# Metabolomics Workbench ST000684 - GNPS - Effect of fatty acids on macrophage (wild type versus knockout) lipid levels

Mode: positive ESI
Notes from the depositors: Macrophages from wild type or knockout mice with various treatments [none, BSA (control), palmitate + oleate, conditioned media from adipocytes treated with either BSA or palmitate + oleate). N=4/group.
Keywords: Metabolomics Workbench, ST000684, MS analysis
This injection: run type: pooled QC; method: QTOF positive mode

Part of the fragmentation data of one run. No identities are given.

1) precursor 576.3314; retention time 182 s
m/z | Relative intensity [%]
---: | ---:
531.280 | 100
576.330 | 79
119.084 | 35
397.200 | 16
133.062 | 10
263.127 | 10
149.023 | 10
280.160 | 7
540.466 | 7
558.456 | 6

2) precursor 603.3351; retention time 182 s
m/z | Relative intensity [%]
---: | ---:
603.334 | 100
323.275 | 64
543.361 | 12
435.175 | 9
585.472 | 9
543.388 | 8
601.410 | 5
59.063 | 5
586.321 | 5
585.522 | 4

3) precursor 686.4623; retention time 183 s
m/z | Relative intensity [%]
---: | ---:
408.309 | 100
391.286 | 99
669.345 | 40
279.159 | 31
149.021 | 29
221.176 | 28
250.178 | 26
669.396 | 18
301.137 | 17
613.262 | 13

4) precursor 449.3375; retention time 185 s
m/z | Relative intensity [%]
---: | ---:
449.344 | 100
59.063 | 33
367.286 | 29
315.239 | 3
104.993 | 3
389.265 | 3
431.386 | 2
414.321 | 2
389.336 | 2
341.305 | 2

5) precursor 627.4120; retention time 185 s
m/z | Relative intensity [%]
---: | ---:
219.174 | 100
434.376 | 8
610.411 | 8
610.372 | 7
59.063 | 4
567.250 | 4
592.482 | 3
301.143 | 3
595.433 | 3
538.441 | 3

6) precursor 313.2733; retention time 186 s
m/z | Relative intensity [%]
---: | ---:
149.023 | 100
91.055 | 76
313.273 | 36
205.087 | 30
65.040 | 4
281.246 | 4
239.071 | 3
263.231 | 3
95.086 | 2

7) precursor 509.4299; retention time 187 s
m/z | Relative intensity [%]
---: | ---:
449.270 | 100
389.258 | 97
375.229 | 66
492.375 | 62
449.342 | 59
380.175 | 55
405.268 | 50
59.061 | 39
492.286 | 31
473.425 | 27

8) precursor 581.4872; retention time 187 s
m/z | Relative intensity [%]
---: | ---:
581.483 | 100
302.145 | 27
301.142 | 27
303.150 | 23
563.500 | 6
545.488 | 6
546.450 | 5
59.063 | 4
303.251 | 4
540.224 | 3

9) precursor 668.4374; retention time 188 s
m/z | Relative intensity [%]
---: | ---:
608.503 | 100
309.206 | 79
310.217 | 69
668.430 | 58
323.224 | 49
324.229 | 46
383.249 | 28
651.321 | 14
651.424 | 11
302.155 | 11

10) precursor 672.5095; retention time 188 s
m/z | Relative intensity [%]
---: | ---:
672.509 | 100
637.469 | 32
399.237 | 30
483.371 | 18
467.374 | 14
381.227 | 11
227.127 | 9
655.499 | 5
394.327 | 4
655.470 | 3

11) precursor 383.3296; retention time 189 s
m/z | Relative intensity [%]
---: | ---:
323.225 | 100
383.328 | 64
301.141 | 14
324.224 | 3
341.238 | 2

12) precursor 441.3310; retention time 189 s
m/z | Relative intensity [%]
---: | ---:
441.335 | 100
323.226 | 32
406.374 | 17
423.384 | 9
381.274 | 6
381.209 | 4
383.319 | 4
383.245 | 4
59.062 | 4
400.260 | 2
